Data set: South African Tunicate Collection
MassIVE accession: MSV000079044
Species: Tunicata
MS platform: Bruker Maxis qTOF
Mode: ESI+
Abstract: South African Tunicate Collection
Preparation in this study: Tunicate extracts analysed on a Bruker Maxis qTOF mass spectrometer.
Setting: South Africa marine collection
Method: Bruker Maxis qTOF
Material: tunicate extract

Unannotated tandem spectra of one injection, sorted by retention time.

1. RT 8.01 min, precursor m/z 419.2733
97.0991 5
147.0830 7
155.0701 12
209.1906 100
210.1947 14
231.0917 5
274.1678 8
291.1483 7
299.1583 9
301.1452 9
315.2497 7
333.1564 10
344.1688 9
417.2513 10
419.2744 83

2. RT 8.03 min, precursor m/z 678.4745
233.1203 29
247.2061 42
266.1106 27
281.2504 28
283.2219 25
284.1717 29
291.2318 35
337.0977 37
338.1077 24
363.2090 33
364.2596 27
365.1306 52
366.1447 22
401.2304 40
402.2294 23
407.1634 21
662.4676 28
678.4691 100

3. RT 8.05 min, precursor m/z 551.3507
155.0669 2
156.0750 2
172.0736 2
215.0922 2
247.1665 2
287.1462 3
301.1408 4
315.1476 2
317.2050 2
323.1272 2
325.1772 2
343.1615 1
379.9343 2
411.3335 2
425.2097 2
465.2493 3
548.3875 2
551.3538 100

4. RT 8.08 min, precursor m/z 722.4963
133.0853 14
135.0786 14
165.0885 13
247.1985 14
257.1138 18
291.2324 15
327.2337 18
337.1060 18
359.2403 17
375.2442 23
381.2481 15
420.1833 15
429.2768 20
506.3113 18
705.4481 28
705.4868 21
706.4914 17
722.4958 100

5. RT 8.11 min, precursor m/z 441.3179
147.0871 3
162.1051 3
209.1891 6
210.1914 5
231.1724 100
232.1737 26
233.1944 3
234.1554 3
235.1708 5
244.1366 3
247.2063 3
249.1863 11
251.1777 3
297.6799 3
315.1812 11
316.1801 3
333.4107 3
394.2311 3

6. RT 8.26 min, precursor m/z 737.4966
339.2826 5
373.2329 4
375.2410 4
399.2401 6
443.1825 4
733.5453 4
737.5009 100

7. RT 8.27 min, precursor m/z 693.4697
132.1102 7
292.7462 7
317.1425 7
323.1596 5
333.1726 8
337.1100 4
338.1085 4
365.1440 5
376.2459 6
397.2284 5
401.2231 7
414.2664 6
425.2277 5
689.5490 4
693.4744 100

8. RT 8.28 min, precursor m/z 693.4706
183.0793 5
261.1452 4
319.2191 3
323.2594 3
349.1654 6
357.2122 3
365.1340 3
409.2383 4
425.1591 4
468.3975 3
693.4760 100

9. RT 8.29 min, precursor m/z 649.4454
143.0823 4
321.2380 5
334.1604 5
337.1035 18
338.1152 7
347.2018 4
349.1766 3
361.1833 4
363.1570 5
365.1320 5
365.2076 10
369.6784 4
413.2115 4
426.3349 4
427.6683 4
442.2640 4
519.2241 4
649.4498 100

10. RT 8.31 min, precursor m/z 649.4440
133.0847 3
298.2506 4
334.1728 3
337.1049 11
338.1041 5
339.1631 4
345.8212 4
350.2698 4
359.2565 3
361.2355 5
365.1317 4
371.2242 3
375.1858 5
375.2546 3
425.2399 5
547.2263 4
645.5134 3
649.4498 100

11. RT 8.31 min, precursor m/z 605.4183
233.0997 9
258.2061 8
297.2422 8
301.1412 8
307.2301 13
309.2767 12
311.1714 8
315.1801 14
330.2597 9
333.1639 8
334.1765 11
337.1053 10
349.1466 8
359.2787 8
382.1013 8
518.3358 9
603.4012 8
605.4233 100

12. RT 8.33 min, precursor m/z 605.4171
149.1297 3
156.0849 4
297.2384 19
298.2434 4
307.2174 3
309.2801 4
311.2553 4
321.2347 7
322.2440 4
323.2631 6
333.1700 11
334.1651 3
336.1619 4
357.2264 5
385.3208 3
395.2072 4
446.2408 4
605.4232 100

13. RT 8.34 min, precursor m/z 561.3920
171.9849 5
186.0888 4
223.2123 6
267.1987 5
273.1778 7
276.2268 5
297.2427 19
309.1672 7
321.2386 10
323.2576 7
337.1022 9
339.1147 5
341.1026 5
346.1570 5
374.2186 5
403.2350 6
456.9586 5
561.3973 100

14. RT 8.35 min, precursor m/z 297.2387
113.0935 3
117.0681 2
149.1306 2
221.1157 3
223.1265 2
235.8035 2
239.2032 3
245.2270 3
249.1864 3
253.2520 2
257.1523 2
257.2469 2
263.2338 3
281.2489 2
282.6903 2
295.2008 2
295.2838 12
297.2405 100

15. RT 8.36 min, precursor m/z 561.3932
223.2106 4
239.2043 4
266.2491 5
275.2573 6
297.2406 12
298.2477 5
309.2794 5
321.2386 9
323.2260 4
323.2514 5
326.2057 4
332.2137 4
333.1698 4
337.1048 9
338.1060 4
418.3088 4
543.3658 4
561.3979 100

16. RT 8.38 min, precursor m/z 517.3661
223.2047 6
224.2101 5
254.0807 3
279.1934 4
279.2274 4
293.1975 4
293.2444 15
294.2784 9
295.2253 5
295.2554 4
297.1513 4
297.2400 100
298.2442 12
299.1597 4
309.2692 4
404.7935 4
499.3612 4
517.3716 77

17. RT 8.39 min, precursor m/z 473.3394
150.0642 6
210.1178 8
223.2101 12
239.2021 10
245.1897 10
249.1840 17
250.1939 7
251.2004 23
253.2150 12
255.1366 5
255.1788 8
263.2057 8
265.0350 6
321.1643 6
348.1101 6
370.7780 10
455.3196 6
473.3427 100

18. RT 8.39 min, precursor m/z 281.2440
125.0952 12
135.1183 7
149.0227 18
150.0279 6
153.1259 5
163.1519 5
181.1569 6
214.0917 5
223.2066 100
224.2109 22
239.1995 7
247.2422 10
251.1855 8
260.1909 8
265.2198 6
265.2536 9
269.1929 9
279.2292 8

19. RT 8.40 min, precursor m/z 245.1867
119.0865 7
129.0748 4
131.0833 8
133.0941 4
143.0876 4
147.0877 6
162.0986 5
164.0811 6
187.1129 5
188.1548 8
201.1652 5
220.1073 6
243.1762 17
243.2246 5
245.1880 100

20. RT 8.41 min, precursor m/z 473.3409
151.0767 6
223.2071 18
239.1968 7
245.1892 14
246.1890 7
249.1809 12
250.1917 5
253.2148 22
255.1713 6
263.1931 6
281.1347 5
357.3062 5
361.7739 5
363.2868 9
370.2752 10
371.7788 8
439.2396 6
473.3450 100

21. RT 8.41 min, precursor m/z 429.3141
111.0762 5
122.1070 5
125.0996 6
137.0937 5
167.1462 5
205.0401 5
205.0838 5
207.1958 6
209.1901 51
210.1952 7
223.2062 78
224.2070 8
237.1091 5
347.2863 5
391.3222 6
416.0337 7
427.1967 6
429.3186 100

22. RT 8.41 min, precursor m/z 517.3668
138.1833 4
185.9965 4
209.1873 5
223.2041 6
245.1879 6
291.1883 6
293.1658 6
293.2410 9
294.2767 11
295.1675 4
295.2231 7
297.1807 5
297.2384 100
298.2400 14
362.2847 7
408.8363 7
515.3090 6
517.3677 9

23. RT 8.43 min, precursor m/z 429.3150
109.0648 5
111.0805 7
153.1258 6
175.0733 4
175.1113 4
207.1713 5
209.1901 32
223.2067 37
224.2118 9
225.0624 5
245.1838 6
271.1505 7
321.7094 5
333.1772 4
368.1395 4
387.2053 3
429.3168 100

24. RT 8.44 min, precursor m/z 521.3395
156.0973 8
223.2039 14
239.2002 14
265.2096 9
267.1917 13
267.2156 9
297.2411 100
298.2403 22
299.1974 9
301.1404 43
301.2212 11
302.1487 11
311.2573 10
312.2505 8
381.1814 13
498.4966 10
518.3703 10
521.3433 46

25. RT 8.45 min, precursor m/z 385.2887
95.0874 4
109.1026 3
123.1116 4
153.0575 3
164.1093 7
181.0504 7
187.1511 4
201.0839 5
313.1806 4
383.2585 5
385.2922 100

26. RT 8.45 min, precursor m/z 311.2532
130.0834 6
153.0533 9
169.1667 9
191.1048 14
209.1161 13
223.2104 8
229.1234 7
237.1135 26
238.1166 9
255.1212 9
291.2711 10
293.1785 10
294.1767 7
309.1261 11
309.2055 12
309.2421 8
309.2776 25
311.2556 100

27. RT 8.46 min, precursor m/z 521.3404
157.0656 3
187.1429 4
209.1841 3
223.2047 4
257.1786 3
272.2418 3
291.0435 3
297.2397 100
298.2450 24
299.2055 4
301.1417 5
302.1412 5
311.2525 5
381.1874 3
421.2130 4
518.3815 5
519.3676 5
521.3437 38

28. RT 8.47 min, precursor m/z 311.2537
153.0545 9
163.1120 5
181.0474 5
209.1157 22
223.2105 7
237.1130 16
238.1101 13
249.2302 5
253.2253 7
255.1208 11
275.1999 8
288.2005 5
293.1812 9
293.2531 5
309.2093 8
309.2394 8
309.2768 15
311.2557 100

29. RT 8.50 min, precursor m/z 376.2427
113.0936 5
146.0976 7
174.0569 6
195.1413 6
223.2020 6
260.1828 6
264.1278 5
269.2477 6
273.1911 7
275.2825 6
351.2653 6
358.2537 4
373.3094 6
374.3163 4
376.2463 100

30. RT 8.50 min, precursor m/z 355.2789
109.1024 9
136.1129 11
154.1209 7
159.1171 5
176.1465 6
182.1185 6
200.1280 8
247.1136 6
283.1551 6
304.6867 6
313.2873 6
331.3018 10
332.3035 7
333.3026 7
352.3157 6
353.1646 7
353.2430 6
355.2828 100

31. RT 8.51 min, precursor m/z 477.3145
109.0608 8
183.1366 24
184.1340 6
186.0835 6
217.0789 5
223.2068 6
237.1658 7
237.2298 5
239.2013 100
240.2044 11
241.2071 6
245.1878 11
253.2136 12
274.1288 5
363.2811 5
421.2386 5
475.3001 5
477.3177 36

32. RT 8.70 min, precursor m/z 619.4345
307.2627 14
309.2453 7
311.2564 46
312.2652 16
313.2306 7
322.2783 7
329.1719 11
330.2372 9
331.2616 9
333.1684 10
335.1758 18
337.1003 17
339.2289 7
379.2632 7
381.2987 14
383.1741 9
388.2514 11
619.4382 100

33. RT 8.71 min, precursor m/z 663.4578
213.1295 9
279.2289 6
305.2535 6
309.2802 7
311.2545 16
337.1006 10
338.1049 9
355.2809 8
365.1328 11
367.2147 8
373.2069 8
388.2434 28
389.2592 7
397.2335 8
522.8320 10
643.4818 8
661.3780 11
663.4591 100

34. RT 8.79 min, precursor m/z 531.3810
145.0178 8
227.8339 7
237.2213 5
241.0686 4
275.1815 5
293.2403 7
296.2152 6
296.2511 7
297.2433 14
307.2527 6
311.2565 100
312.2601 16
323.2937 4
333.1751 7
366.2365 8
391.2007 7
520.7920 7
531.3845 91

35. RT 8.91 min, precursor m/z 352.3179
150.0885 21
151.1030 34
167.1450 21
239.0919 23
300.2750 18
311.1458 19
313.2912 62
314.2956 36
317.2780 16
322.1951 24
330.2557 22
331.3022 100
332.3043 27
333.3007 23
334.3034 41
336.3044 29
338.3427 27
350.3127 21

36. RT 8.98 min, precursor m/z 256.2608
131.0929 65
133.1032 55
137.0593 72
161.8172 64
181.1952 61
183.1278 62
184.1415 41
185.1384 100
191.9767 40
195.1390 90
195.1783 46
196.1042 61
197.2338 68
219.2095 80
237.2254 69
239.2414 44
254.2149 67

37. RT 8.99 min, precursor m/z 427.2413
149.0259 8
151.1090 6
164.0841 5
167.1057 9
193.1934 7
209.1218 6
211.2054 7
237.2218 5
242.0226 5
285.7095 4
290.2305 6
301.1404 6
343.1562 5
367.2320 4
368.1923 5
383.2570 5
417.8258 5
427.2458 100

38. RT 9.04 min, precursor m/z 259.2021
121.0660 7
145.1003 11
146.1025 10
150.1081 11
150.9915 7
155.0836 7
161.0928 8
163.1096 8
168.0591 7
172.1104 7
187.1514 6
191.1467 11
243.2067 15
257.1057 9
257.1895 19
257.2670 17
257.2916 13
259.2040 100

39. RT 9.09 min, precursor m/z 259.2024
107.0852 7
119.0859 8
133.1030 7
142.0788 5
145.1029 5
157.1005 11
159.1139 8
161.0961 9
163.0760 7
165.1292 5
174.0705 12
175.1498 6
177.1302 13
201.2032 5
257.1888 12
257.2694 22
259.2050 100

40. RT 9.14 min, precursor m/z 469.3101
153.1206 4
219.2175 5
227.2375 3
231.1748 8
232.1781 4
233.1488 4
237.2202 19
245.1888 4
257.1447 3
259.2003 7
350.2618 6
353.2832 7
367.8063 7
466.2939 4
467.2832 3
467.3192 3
469.3111 100

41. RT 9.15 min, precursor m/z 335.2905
149.1333 19
150.0699 14
176.0462 14
192.1826 15
193.1157 16
237.2227 14
275.2548 11
275.2825 14
293.1896 11
297.3177 11
303.1577 14
303.3081 12
317.2769 18
319.3032 24
320.3022 19
333.1667 100
333.2341 20
333.2776 34

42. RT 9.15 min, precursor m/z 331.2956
105.0727 12
121.1005 12
123.1174 10
124.1352 12
149.0582 27
164.0813 11
199.1462 11
221.2282 10
239.2374 30
257.2415 17
273.1846 11
273.2204 14
289.2113 11
295.2669 9
313.2737 100
314.2782 17
320.7295 12
329.2470 25

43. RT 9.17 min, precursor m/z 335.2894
100.0748 10
125.0879 14
133.0608 13
225.2201 9
274.2231 10
276.1748 14
293.1732 18
295.1527 12
297.3103 10
305.1667 14
315.2374 11
316.7535 15
317.2926 11
319.2940 20
333.1692 100
333.2757 41
333.3349 29
335.2932 40

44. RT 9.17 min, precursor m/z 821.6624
125.0019 10
168.0736 6
184.0743 100
185.0779 13
208.0020 6
261.0841 7
540.2941 6
819.6658 8
819.7020 10
821.6697 29

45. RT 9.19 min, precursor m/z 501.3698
125.1022 9
237.2153 11
238.2242 10
249.2222 32
251.2369 100
252.2415 42
253.2083 10
263.2407 19
265.0779 9
265.2398 11
267.2220 12
277.2138 8
289.2103 10
305.1877 9
370.7579 9
499.2664 9
499.3670 8
501.3763 84

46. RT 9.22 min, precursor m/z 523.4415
178.1187 3
241.0982 3
250.2406 4
251.2381 6
261.1055 5
263.1982 3
263.2392 4
271.2050 19
272.2073 6
273.2199 100
274.2227 22
275.1952 5
275.2327 6
285.2163 5
289.2112 6
290.2158 7
291.2285 7
303.2290 4

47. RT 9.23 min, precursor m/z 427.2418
113.1308 14
127.1470 9
141.1619 19
155.1812 10
167.0680 6
189.0130 5
191.9734 5
197.2270 56
198.2326 5
202.0500 6
207.0717 7
213.2203 8
253.2923 5
301.1401 7
313.7130 6
362.3523 6
425.2874 100
427.2456 84

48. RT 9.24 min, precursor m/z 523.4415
247.1358 8
259.2051 21
261.2173 7
264.2412 5
271.2054 13
272.2132 6
273.2204 100
274.2232 21
275.2262 6
277.2130 9
287.2138 5
289.2157 19
291.2281 10
292.2353 9
301.1371 5
303.2412 6
327.2091 8
394.7970 8

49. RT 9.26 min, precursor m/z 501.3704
117.1438 3
125.0973 4
141.1344 3
167.1377 3
185.2359 3
195.1714 4
223.1019 4
234.1184 3
249.2214 6
251.0816 3
251.2374 100
252.2419 20
253.2135 4
253.2436 3
263.2306 3
273.2237 4
293.2507 3
501.3773 27

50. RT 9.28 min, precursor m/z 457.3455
125.1038 4
183.1190 5
202.1180 6
204.1358 5
209.1906 22
210.1920 6
251.2371 27
252.2378 4
348.7419 7
385.2297 6
426.8215 6
435.3705 6
439.2827 6
455.2780 8
457.3498 100

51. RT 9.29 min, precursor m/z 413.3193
115.9264 5
171.0653 7
184.0753 5
191.0818 5
227.1261 6
234.1547 5
251.2460 7
284.1874 5
294.3072 5
362.9904 5
393.1684 4
395.3398 5
403.8505 5
404.3331 9
411.1703 4
411.2516 9
411.2922 6
413.3234 100

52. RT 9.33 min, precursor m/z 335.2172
168.0307 5
223.0944 3
230.0659 3
234.2305 4
274.0204 4
274.2167 4
277.2150 3
295.1996 3
302.7045 4
303.2827 5
315.2668 5
319.2933 6
333.1663 28
333.2353 13
333.2755 6
333.3311 3
335.2206 100

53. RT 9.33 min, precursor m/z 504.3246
150.1228 7
162.1434 7
177.1115 7
216.0969 7
251.2374 100
252.2410 30
253.2217 5
254.2191 5
267.1017 7
292.2395 6
414.2678 7
425.2898 7
444.9904 6
483.1986 5
501.2692 6
501.3782 5
502.3255 8
504.3297 51

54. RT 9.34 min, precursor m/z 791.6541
150.0701 8
168.0782 53
184.0736 100
185.0750 11
251.2579 8
254.2934 8
307.2044 7
319.1578 6
398.1271 8
419.2884 6
478.3098 6
493.2920 10
504.3307 5
606.5324 9
783.8350 8
788.6956 6
789.6304 9
791.6590 46

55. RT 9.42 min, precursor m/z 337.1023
121.1048 9
149.0240 7
156.1001 6
172.1102 8
194.9328 8
277.2123 5
277.2558 13
289.2492 10
293.1841 7
303.3048 5
321.3084 5
335.1769 10
335.2162 36
335.2914 12
337.1048 100

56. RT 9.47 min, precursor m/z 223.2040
95.0938 6
107.0815 5
109.0659 6
109.0990 5
120.0807 7
121.1021 8
125.0950 10
136.0857 5
140.0980 6
149.1053 5
152.1062 6
167.1503 7
181.1361 6
205.1232 7
207.2078 6
221.1557 6
221.1935 5
223.2059 100

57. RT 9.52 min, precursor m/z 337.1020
139.1260 5
163.1502 8
195.1758 6
221.1209 6
281.2407 12
295.1973 6
317.1752 6
335.1305 6
335.1832 11
335.2932 18
337.1062 100

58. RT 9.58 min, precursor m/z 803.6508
166.0630 6
168.0759 16
184.0733 100
185.0801 6
311.2555 5
361.2523 7
380.2296 5
549.3522 6
549.4873 4
550.4888 4
551.5176 4
800.5908 7

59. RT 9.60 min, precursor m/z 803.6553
104.1086 7
124.9978 8
168.0805 13
184.0749 100
185.0757 4
198.0105 6
413.1145 6
435.2698 7
463.3080 8
486.2716 4
516.3307 13
549.4841 8
551.5048 5
615.5775 6
617.5788 5
619.5895 4
803.6649 16

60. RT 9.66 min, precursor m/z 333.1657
121.0678 7
135.0848 7
135.1149 11
149.0602 9
162.1054 8
175.1160 5
203.0634 4
273.2133 5
314.2661 6
317.2158 5
318.2863 7
331.1477 7
331.1873 8
331.2637 12
331.3013 8
333.1666 100

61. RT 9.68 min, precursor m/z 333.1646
149.0592 7
273.2210 6
275.2380 6
295.2023 5
317.2852 4
330.2413 4
331.1539 7
331.1949 11
331.2510 4
331.3015 4
333.1686 100

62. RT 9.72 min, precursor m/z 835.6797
124.9997 6
184.0729 100
185.0727 12
196.0694 8
409.3134 10
500.7018 7
831.4470 7
833.6389 7
833.6614 7
833.7107 18
835.6862 23

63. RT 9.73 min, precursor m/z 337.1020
165.1607 8
204.1017 8
221.1261 7
293.1758 5
297.2161 5
299.2328 4
319.2751 7
321.3130 8
335.1839 5
335.2856 5
337.1044 100

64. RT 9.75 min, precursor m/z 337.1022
81.9860 7
100.0778 7
119.0456 7
135.1172 10
137.0848 7
138.0622 7
209.9998 8
249.1513 7
277.2458 5
279.2636 5
299.2108 6
301.2845 5
319.2988 6
335.2884 5
337.1053 100

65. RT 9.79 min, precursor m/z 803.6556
124.9981 5
168.0771 14
184.0742 100
185.0769 10
339.9143 6
381.2931 5
406.3241 5
549.4766 10
550.4850 7
551.5101 9
555.3564 6
614.5633 6
615.5738 7
617.5386 5
626.0755 7
800.5979 6
800.6390 7

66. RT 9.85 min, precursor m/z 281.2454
107.0854 7
119.0890 7
121.1007 6
123.1150 6
149.0225 15
150.0226 8
155.1052 22
166.1414 6
167.1092 6
193.1630 11
196.1932 6
255.3095 6
262.1859 6
263.2393 6
265.2527 8
279.2677 35
279.3168 6
281.2484 100

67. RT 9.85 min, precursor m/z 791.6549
104.1085 5
125.0028 5
149.0939 6
168.0794 46
169.0714 6
184.0741 100
185.0728 15
407.2841 9
435.2248 22
477.3091 4
537.3268 5
605.5615 4
785.0779 6
787.5652 7
788.6064 12
791.6628 70

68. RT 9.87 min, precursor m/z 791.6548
150.0642 3
156.0031 3
168.0792 47
169.0832 4
170.0851 3
174.0931 3
184.0741 100
185.0797 8
204.0989 3
225.1612 3
251.1601 3
339.2886 3
433.3146 3
435.2232 10
605.5562 4
606.5549 4
788.6053 4
791.6584 19

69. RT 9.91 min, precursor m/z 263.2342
111.0778 45
113.0957 68
133.1136 59
138.0957 52
149.1001 46
149.1326 69
189.1293 53
195.1718 49
219.1462 58
221.1090 69
221.1539 65
248.2412 58
261.1346 100

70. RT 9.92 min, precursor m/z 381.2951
127.0373 3
321.2937 3
337.7255 4
338.3471 4
359.3333 3
379.3293 5
381.2994 100

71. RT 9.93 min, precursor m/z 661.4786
263.1997 7
297.2362 9
301.1460 7
303.1586 9
333.1703 6
350.2070 5
366.2665 9
376.2553 5
381.2983 25
383.3135 6
384.2039 7
385.2345 31
386.2355 5
387.2388 8
403.2433 7
652.3472 8
659.4266 13
661.4846 100

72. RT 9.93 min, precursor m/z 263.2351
94.8807 15
97.0654 13
121.1039 18
206.1660 12
250.1658 13
261.1136 20
261.1843 11
261.2183 22
263.2380 100

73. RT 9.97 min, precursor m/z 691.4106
104.1127 8
126.0325 7
135.1171 8
184.0715 20
301.1678 5
332.1052 7
333.1673 30
334.1675 8
335.1837 7
337.1045 7
351.2195 5
353.2514 6
381.2919 9
385.2378 4
503.2554 7
549.4939 15
580.4302 7
691.4157 100

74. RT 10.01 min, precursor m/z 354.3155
99.0661 8
111.0689 7
113.0795 10
125.0766 8
139.1485 8
295.2800 7
296.2645 6
303.2710 5
311.2739 13
313.2917 61
314.2954 18
315.2953 11
331.3021 100
332.3058 21
333.3028 7
338.3525 8
349.3170 6
354.3184 39
